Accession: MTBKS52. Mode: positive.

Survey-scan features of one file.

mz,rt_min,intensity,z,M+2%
318.797,18.49,4.1e0,-,-
237.890,18.49,3.0e0,-,-
111.024,18.49,1.0e1,-,-
107.958,18.49,9.1e0,-,-
103.956,18.49,4.1e0,-,-
185.979,18.49,4.1e0,-,-
184.987,18.50,8.2e0,-,-
115.970,18.51,1.6e1,-,-
303.882,18.51,1.2e1,-,-
114.964,18.54,1.3e1,-,-
195.916,18.54,8.1e0,-,-
112.962,18.55,1.0e1,-,-
108.965,18.55,2.0e0,-,-
107.951,18.56,7.2e0,-,-
111.972,18.57,1.5e1,-,-
512.837,18.57,9.1e0,-,-
137.973,18.57,5.1e0,-,-
126.963,18.58,8.1e0,-,-
142.965,18.59,3.6e1,-,-
185.985,18.59,3.0e0,-,-
262.870,18.61,9.1e0,-,-
116.953,18.61,5.1e0,-,-
145.938,18.62,3.8e1,-,-
260.873,18.62,4.1e0,-,-
136.960,18.62,3.0e0,-,-
305.901,18.63,9.4e0,-,-
144.990,18.63,3.0e0,-,-
139.969,18.65,3.6e1,-,-
125.971,18.65,5.1e0,-,-
263.864,18.65,2.3e1,-,-
114.968,18.66,1.7e1,-,-
112.956,18.66,1.4e1,-,-
414.737,18.66,6.1e0,-,-
102.017,18.66,4.1e0,-,-
338.857,18.66,4.1e0,-,-
135.949,18.67,2.3e1,-,-
149.945,18.67,5.7e0,-,-
246.869,18.68,1.8e1,1,-
235.873,18.68,1.1e1,-,-
246.864,18.69,2.2e1,-,-
131.982,18.70,4.1e0,-,-
184.987,18.71,8.1e0,-,-
101.966,18.71,7.1e0,-,-
143.963,18.71,3.8e1,-,-
147.949,18.71,2.0e0,-,-
143.140,18.72,2.0e0,-,-
158.005,18.73,5.1e0,-,-
144.942,18.73,3.0e0,-,-
510.843,18.73,3.0e0,-,-
125.971,18.74,4.1e0,-,-
135.949,18.76,2.0e1,-,-
137.969,18.76,5.1e0,-,-
106.995,18.76,4.1e0,-,-
107.955,18.76,1.4e1,-,-
235.879,18.76,1.1e1,-,-
155.018,18.76,4.1e0,-,-
241.887,18.77,9.9e0,-,-
114.967,18.78,1.3e1,-,-
128.037,18.78,4.1e0,-,-
142.963,18.79,2.3e1,-,-
131.942,18.79,4.1e0,-,-
100.933,18.80,1.2e1,-,-
154.972,18.85,8.1e0,-,-
246.861,18.86,1.6e1,-,-
105.966,18.87,3.0e0,-,-
186.960,18.88,2.7e1,-,-
119.947,18.89,3.0e0,-,-
100.937,18.90,1.2e1,-,-
246.869,18.90,1.0e1,-,-
274.877,18.90,3.0e0,-,-
163.941,18.91,1.6e1,-,-
108.963,18.91,3.0e0,-,-
105.944,18.92,3.0e0,-,-
107.955,18.93,1.4e1,-,-
125.972,18.93,6.1e0,-,-
106.998,18.93,4.1e0,-,-
410.762,18.95,4.1e0,-,-
186.961,18.97,3.0e1,-,-
139.972,18.97,2.3e1,-,-
135.946,18.97,2.3e1,-,-
100.934,18.98,1.1e1,-,-
258.893,18.98,1.5e1,-,-
151.953,18.98,3.0e0,-,-
135.951,18.99,3.0e1,-,-
142.970,18.99,2.1e1,-,-
139.965,18.99,2.0e1,-,-
102.017,19.00,4.1e0,-,-
107.952,19.01,1.6e1,-,-
114.978,19.01,9.6e0,-,-
139.023,19.01,6.1e0,-,-
179.069,19.01,6.1e0,-,-
143.961,19.02,2.7e1,-,-
118.945,19.03,3.8e1,-,-
246.870,19.03,1.3e1,-,-
453.784,19.04,9.1e0,-,-
100.937,19.04,6.1e0,-,-
135.947,19.05,3.1e1,-,-
470.810,19.05,4.1e0,-,-
195.936,19.06,5.1e0,-,-
186.959,19.07,2.6e1,-,-
